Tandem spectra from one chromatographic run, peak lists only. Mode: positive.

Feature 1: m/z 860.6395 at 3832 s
91.053	6
93.069	7
95.084	6
105.068	4
107.084	6
119.084	6
121.099	5
131.084	5
133.099	4
184.070	54
185.074	6
376.388	13
387.284	100
474.363	23

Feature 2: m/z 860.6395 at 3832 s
184.070	19
387.277	33
474.385	100
605.719	20
614.364	20
700.037	17
716.654	17
719.682	76
762.624	17
801.641	93
802.801	27
817.712	33
841.984	34
842.702	48

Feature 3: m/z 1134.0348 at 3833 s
388.088	40
389.083	35
504.316	26
522.465	33
685.661	55
686.633	30
918.668	36
927.605	41
1074.043	78
1116.050	100
1116.945	54
1117.990	49
1118.716	38
1125.305	31

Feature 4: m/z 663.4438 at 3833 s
551.339	15
607.434	100
644.694	7
645.688	9

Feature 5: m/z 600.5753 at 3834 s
252.265	100

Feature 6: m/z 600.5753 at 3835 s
235.210	5
252.287	100
254.152	16
261.201	5
319.330	7
324.335	6
359.276	5
361.347	5
362.418	11
378.347	8
518.545	7
572.649	5
583.709	17
591.815	10

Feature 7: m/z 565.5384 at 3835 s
95.084	27
96.088	8
97.100	100
98.103	36
109.100	16
110.103	8
111.115	47
112.119	20
121.099	5
123.115	10
125.131	8
282.275	7
310.306	8
565.545	14

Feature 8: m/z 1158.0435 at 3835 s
532.763	26
555.396	22
614.564	33
635.510	24
753.555	28
876.219	27
877.700	27
996.740	44
1097.964	29
1112.641	29
1120.138	51
1140.089	100
1141.698	29
1148.792	24

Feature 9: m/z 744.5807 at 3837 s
183.993	100
504.363	7
603.676	31
684.535	15
685.584	5
726.722	5

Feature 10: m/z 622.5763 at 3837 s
185.154	23
239.131	33
336.371	67
337.324	29
433.227	25
547.664	22
564.676	18
566.406	53
578.511	28
586.529	28
592.619	20
604.660	100
605.540	52
612.922	40

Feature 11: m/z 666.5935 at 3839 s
311.290	100
341.299	15
365.299	9

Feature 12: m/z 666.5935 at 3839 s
266.186	5
311.350	100
344.273	4
345.259	7
347.213	4
356.395	14
478.236	9
543.180	5
610.485	11
611.113	8
648.822	74

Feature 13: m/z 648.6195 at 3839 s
194.190	16
385.431	46
392.372	20
393.425	22
397.371	18
491.221	16
524.509	20
536.413	24
591.676	45
604.518	18
613.710	35
626.261	28
630.817	100
631.821	56

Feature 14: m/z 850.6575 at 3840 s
184.072	100
443.784	5
476.558	6
495.380	6
508.931	6
582.502	7
596.826	6
659.761	8
709.703	31
727.634	26
752.857	8
790.941	20
791.807	68
807.669	71

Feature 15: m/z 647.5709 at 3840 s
264.300	8
265.296	17
307.369	7
349.215	28
363.378	16
391.372	11
399.130	8
537.567	7
562.599	7
587.547	9
589.665	8
591.466	100
629.528	87
630.655	36

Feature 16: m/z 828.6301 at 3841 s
184.071	100
185.074	15
186.075	6
687.619	12

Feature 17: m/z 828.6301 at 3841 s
184.031	21
687.700	100

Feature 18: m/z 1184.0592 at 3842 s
498.434	35
557.352	34
800.728	50
839.716	55
859.584	52
923.949	29
970.443	42
1042.315	58
1124.434	31
1127.625	49
1136.311	31
1151.757	32
1165.750	66
1167.079	100

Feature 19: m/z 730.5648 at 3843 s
95.084	4
121.099	5
135.115	4
184.070	22
294.311	8
339.284	100
364.256	5
367.315	29
392.287	15

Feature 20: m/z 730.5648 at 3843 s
184.076	5
339.229	23
364.224	24
367.308	6
392.242	100
712.590	19

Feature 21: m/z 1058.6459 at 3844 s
390.066	31
426.027	40
432.262	30
478.658	44
525.374	34
746.532	29
748.712	89
751.551	48
767.587	29
929.130	41
999.701	37
1002.895	71
1022.839	100
1040.826	53

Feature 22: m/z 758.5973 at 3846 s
184.030	12
339.302	11
364.283	74
367.363	26
392.312	100
395.385	27
420.329	58
617.632	4
740.663	34

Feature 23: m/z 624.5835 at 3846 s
298.203	27
301.222	20
305.004	19
454.259	92
467.313	40
481.501	86
527.461	86
551.638	31
565.492	100
568.418	44
582.374	16
589.561	28
614.404	39

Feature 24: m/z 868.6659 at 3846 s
183.984	100
208.003	5
464.443	12
588.579	6
661.698	7
770.674	7
781.664	9
786.564	28
787.579	5
808.427	9
809.542	12
825.680	6
850.767	5

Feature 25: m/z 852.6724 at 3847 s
183.995	100
669.817	6
684.423	4
710.609	4
711.648	16
765.576	5
793.924	20
808.837	10
809.701	14
810.547	5
823.146	7
837.289	4
852.661	76

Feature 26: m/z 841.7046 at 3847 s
183.983	100
782.651	14
823.771	26

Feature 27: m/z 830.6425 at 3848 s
183.965	16
687.685	6
688.712	11
689.669	100
787.703	12

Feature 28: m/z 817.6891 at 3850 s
184.016	100
185.033	20
186.072	4
758.640	6
799.780	10

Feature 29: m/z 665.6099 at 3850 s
152.024	10
225.258	8
505.353	6
512.356	11
553.234	11
579.408	13
608.824	34
609.519	100
610.257	6
621.614	9
647.460	7
648.343	7

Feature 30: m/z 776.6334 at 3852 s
183.999	100
185.055	26
186.020	8
591.559	10
635.660	7
652.660	4

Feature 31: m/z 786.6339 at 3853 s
184.056	100
279.246	13
325.144	8
393.431	9
462.329	9
488.266	12
503.237	11
548.464	10
645.713	11
688.732	16
704.889	16
727.684	24
759.056	20
780.059	10

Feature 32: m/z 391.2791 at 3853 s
148.982	13
166.976	4
279.203	20
294.271	100
373.374	6
383.329	5

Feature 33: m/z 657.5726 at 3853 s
93.069	9
95.084	40
97.100	16
107.084	9
109.100	28
111.115	8
121.100	21
123.115	16
135.115	20
137.131	8
149.130	10
265.249	9
313.248	23
657.571	100

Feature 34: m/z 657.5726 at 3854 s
265.219	18
295.281	11
301.312	17
313.312	22
319.236	26
321.311	10
339.276	25
375.290	24
387.264	31
389.318	44
565.630	20
583.545	35
601.667	26
639.610	100

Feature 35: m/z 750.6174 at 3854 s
183.981	100
184.964	22
707.559	9
732.650	5

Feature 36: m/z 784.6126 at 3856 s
184.073	10
251.836	23
390.379	10
392.286	29
418.384	7
442.279	10
601.615	12
604.772	8
724.350	9
725.588	100
749.690	11
766.717	27
776.860	22
779.191	11

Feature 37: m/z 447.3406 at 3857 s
149.021	100
349.360	17

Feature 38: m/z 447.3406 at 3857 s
233.044	24
251.272	53
288.939	28
307.212	19
350.408	100
386.268	20
429.364	64
430.356	20
431.150	43
432.146	44
433.045	23

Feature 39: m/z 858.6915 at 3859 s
184.079	100
185.102	19
533.788	41
577.296	25
627.010	29
673.568	23
714.744	15
717.961	29
799.233	24
815.697	27
816.644	19
840.858	66
849.277	55
850.823	22

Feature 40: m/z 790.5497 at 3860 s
186.084	10
322.365	12
449.230	25
460.368	17
606.104	11
610.574	6
644.526	55
666.730	100
708.575	26
732.756	8
772.230	18

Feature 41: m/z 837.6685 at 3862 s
146.980	18
184.071	58
654.605	12
655.610	100
779.601	44

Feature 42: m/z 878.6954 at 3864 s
184.014	51
186.080	6
526.495	4
574.897	9
694.350	5
695.682	32
737.762	44
801.519	6
818.621	10
819.603	100
820.600	9
860.838	24
861.558	4
869.237	9

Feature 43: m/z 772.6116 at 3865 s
184.079	100
392.329	6
545.570	5
561.632	8
643.710	6
713.686	26
744.837	5
754.710	6

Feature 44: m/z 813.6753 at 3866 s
184.068	76
207.913	16
487.561	12
489.376	15
549.288	9
606.687	34
632.990	8
715.784	10
726.588	30
754.630	100
795.688	34
796.874	17
804.151	15
804.982	15

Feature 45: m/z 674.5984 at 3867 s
311.343	9
313.261	8
364.326	13
387.234	8
389.333	16
461.336	11
475.303	6
573.261	6
595.290	8
619.096	12
631.553	9
639.421	8
656.743	45
657.643	100

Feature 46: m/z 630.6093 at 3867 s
250.249	10
262.249	100
264.265	9
280.259	20

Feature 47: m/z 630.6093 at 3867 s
262.283	64
273.264	4
341.319	53
600.802	9
612.751	100

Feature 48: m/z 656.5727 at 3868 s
95.084	28
97.100	5
109.100	20
123.115	7
155.141	11
183.171	19
211.202	4
262.249	6
290.280	5
383.310	18
411.341	40
439.372	100
467.402	45
495.434	7

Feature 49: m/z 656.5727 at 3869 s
383.243	14
411.325	30
439.350	100
467.384	51
495.445	11
638.611	11

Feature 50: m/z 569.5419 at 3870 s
128.160	71
248.004	100
369.741	76
476.494	87
525.320	47
528.392	99
534.004	52
536.664	48
541.825	70
548.189	98
550.719	59
552.123	55
553.533	79
566.256	36

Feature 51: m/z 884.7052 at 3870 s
184.029	41
488.293	31
546.357	23
591.729	16
743.763	26
797.635	20
823.595	15
824.685	84
825.807	68
841.686	100
848.079	17
855.603	21
866.830	60
867.870	35

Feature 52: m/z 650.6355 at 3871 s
95.084	17
97.100	8
109.100	10
111.115	5
123.115	5
254.280	5
266.280	40
267.284	28
284.291	63
285.294	44
615.618	18
632.623	13
633.627	100
650.633	6

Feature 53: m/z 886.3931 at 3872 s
99.043	14
100.074	6
114.090	4
117.053	2
184.070	26
336.357	6
338.373	5
352.389	8
394.398	11
563.042	22
592.068	2
606.084	18
868.380	5
886.393	100

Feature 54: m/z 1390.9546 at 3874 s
801.344	82
821.222	61
822.737	44
829.762	69
993.462	46
1026.164	41
1102.158	39
1135.015	49
1218.820	40
1306.309	42
1331.521	57
1335.216	64
1346.657	44
1373.127	100

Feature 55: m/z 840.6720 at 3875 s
184.088	5
658.738	11
659.761	23
660.690	100
661.665	5
662.793	13
676.724	5
677.721	10
678.733	39
781.618	8

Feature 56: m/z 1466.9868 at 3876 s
720.654	90
721.630	47
747.586	45
748.673	78
762.918	35
786.339	36
843.481	65
851.443	67
867.492	39
869.556	100
873.870	34
875.493	58
893.536	42
895.574	62

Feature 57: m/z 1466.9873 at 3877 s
716.128	31
720.672	45
746.772	100
748.720	41
749.648	33
851.577	32
999.666	34
1334.255	31
1378.338	32
1407.186	60
1408.058	33
1409.177	39
1449.224	34
1457.956	43

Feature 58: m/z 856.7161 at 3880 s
184.119	100
409.287	7
492.519	6
606.941	7
713.962	6
714.829	5
715.794	66
768.834	6
796.554	10
797.676	6
798.779	10
813.730	50
838.397	8
839.107	14

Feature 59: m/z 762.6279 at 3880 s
184.013	100
230.183	9
343.130	7
490.221	8
491.727	11
516.387	6
553.269	11
565.520	5
617.697	46
639.465	39
678.722	10
741.312	6
744.645	14
745.556	6

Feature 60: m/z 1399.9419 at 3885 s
380.292	35
578.544	48
823.255	83
848.902	41
849.803	40
852.587	62
878.705	95
962.717	44
1133.719	35
1169.878	37
1216.980	44
1378.029	46
1382.496	100
1386.899	39

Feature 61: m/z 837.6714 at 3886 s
146.980	13
654.606	100
778.598	43

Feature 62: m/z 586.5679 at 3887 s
175.092	30
195.094	56
223.146	38
224.175	56
304.363	29
403.284	28
433.180	48
484.196	62
516.452	51
545.310	54
555.395	22
568.370	100
580.121	54
581.151	66

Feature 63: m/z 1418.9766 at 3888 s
799.522	33
822.619	28
825.034	31
826.583	37
845.563	26
854.357	25
871.613	57
872.735	22
880.845	40
1256.620	23
1400.397	26
1401.281	51
1402.230	40
1418.996	100

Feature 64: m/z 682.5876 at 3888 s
95.084	41
109.100	40
121.099	15
123.115	15
127.110	42
135.115	14
155.141	16
183.171	15
383.310	94
411.341	65
437.356	54
465.387	53
493.418	58
521.448	100

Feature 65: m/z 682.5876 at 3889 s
383.254	89
409.375	13
411.312	67
437.406	45
439.356	14
465.466	43
493.514	61
521.552	100
549.590	5
664.620	12
665.504	34

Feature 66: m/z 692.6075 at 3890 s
184.040	100
309.352	5
566.607	6
657.771	7
674.702	28
675.534	12

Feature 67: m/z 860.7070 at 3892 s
310.049	13
339.366	12
347.426	20
492.588	16
589.609	26
619.525	24
676.725	17
773.498	44
788.473	11
801.618	100
817.862	20
833.084	12
842.238	50
846.284	12

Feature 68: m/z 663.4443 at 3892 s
95.084	6
439.197	16
495.259	100
551.320	57
607.381	12

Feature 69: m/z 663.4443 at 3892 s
551.338	14
607.430	100

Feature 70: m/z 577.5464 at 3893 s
93.069	8
95.084	50
97.100	100
107.084	7
109.100	39
111.115	52
121.099	22
123.115	21
125.131	10
135.115	22
137.130	11
149.130	11
239.234	8
265.248	11

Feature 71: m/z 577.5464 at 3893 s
223.096	47
237.134	62
239.224	100
247.124	94
265.286	83
266.165	53
321.365	44
454.437	42
502.941	39
518.336	42
531.601	50
548.358	88
560.586	86
564.684	59

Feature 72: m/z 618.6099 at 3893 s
250.249	25
252.265	13
264.265	100
268.260	5
282.275	18

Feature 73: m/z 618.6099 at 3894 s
250.202	16
264.217	56
282.290	5
588.665	16
600.615	100

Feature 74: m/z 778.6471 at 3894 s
146.980	7
184.071	100
185.074	25
186.075	10
654.606	36

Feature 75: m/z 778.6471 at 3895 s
183.985	24
185.043	6
654.619	100

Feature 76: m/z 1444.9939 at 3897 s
825.403	36
843.537	31
844.389	19
851.656	40
853.552	36
854.503	40
869.674	84
870.682	42
871.536	100
872.553	35
879.490	29
880.671	26
897.574	51
898.582	22

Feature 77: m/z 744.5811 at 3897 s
183.964	100
504.351	5
603.524	36
684.551	12
726.699	5

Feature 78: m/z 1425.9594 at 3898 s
575.686	28
577.563	19
822.101	18
823.608	17
824.541	16
848.649	15
849.545	19
850.626	100
852.672	36
876.572	18
877.580	21
878.533	17
1407.913	24
1409.203	16

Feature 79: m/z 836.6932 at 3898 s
392.254	5
516.682	4
653.625	10
656.562	7
713.511	4
749.495	5
776.642	7
777.656	100
778.693	18
806.765	5
807.633	9
818.769	13

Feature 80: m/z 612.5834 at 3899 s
238.261	2
283.332	4
355.047	4
356.064	3
357.163	7
440.440	2
510.173	2
552.567	2
555.467	3
556.660	3
588.511	2
594.547	16
595.508	4
612.584	100

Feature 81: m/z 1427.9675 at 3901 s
575.477	28
775.835	23
822.467	21
851.580	40
852.564	23
1119.906	47
1300.028	25
1307.666	24
1366.174	22
1391.999	21
1409.618	100
1410.521	25
1418.088	20
1421.086	21

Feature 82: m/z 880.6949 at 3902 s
184.012	100
184.993	26
186.091	6
593.642	5
695.934	4
697.639	14
739.728	24
820.922	9
821.658	67
822.668	6
862.919	6
871.254	8

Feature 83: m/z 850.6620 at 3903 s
183.989	8
791.630	100
807.596	9

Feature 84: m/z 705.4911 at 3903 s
184.071	31
327.073	32
453.212	75
579.351	100
705.491	68

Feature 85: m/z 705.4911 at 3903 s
453.260	11
579.371	100
580.056	5

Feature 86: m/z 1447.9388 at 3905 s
95.084	7
256.955	13
263.233	4
274.965	100
573.479	28
575.495	17
599.494	17
601.510	28

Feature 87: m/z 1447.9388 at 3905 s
573.519	29
575.509	19
599.568	19
601.566	33
829.575	5
847.507	89
849.499	58
855.495	4
873.506	63
875.507	100
876.311	4

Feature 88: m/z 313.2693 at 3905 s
91.053	1
95.084	34
97.100	11
103.074	7
109.100	22
111.115	2
117.089	2
123.115	10
131.105	1
137.131	4
151.146	2
239.233	4
257.244	21
313.269	100

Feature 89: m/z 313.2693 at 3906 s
81.051	17
97.132	11
111.139	6
123.126	23
137.171	13
165.119	4
205.079	5
239.247	94
257.245	100

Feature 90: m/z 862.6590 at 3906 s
91.053	22
93.069	26
95.084	27
105.068	20
107.084	17
109.100	15
119.084	18
121.099	15
133.099	13
135.115	14
184.070	63
376.388	48
389.299	100
474.363	22

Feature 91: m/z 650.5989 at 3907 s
95.084	6
264.265	11
266.280	20
282.275	24
284.291	52
300.286	6
302.301	26
368.383	13
614.616	8
632.625	100

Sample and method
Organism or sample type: Homo sapiens
Mass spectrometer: LTQ Orbitrap Velos
Study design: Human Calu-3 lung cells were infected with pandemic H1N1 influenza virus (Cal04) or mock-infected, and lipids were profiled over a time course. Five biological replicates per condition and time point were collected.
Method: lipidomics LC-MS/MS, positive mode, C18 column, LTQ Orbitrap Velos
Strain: Calu-3
Time: 12 h
Treatment: mock infection
Material: cultured lung cells, lipid extract
Extract: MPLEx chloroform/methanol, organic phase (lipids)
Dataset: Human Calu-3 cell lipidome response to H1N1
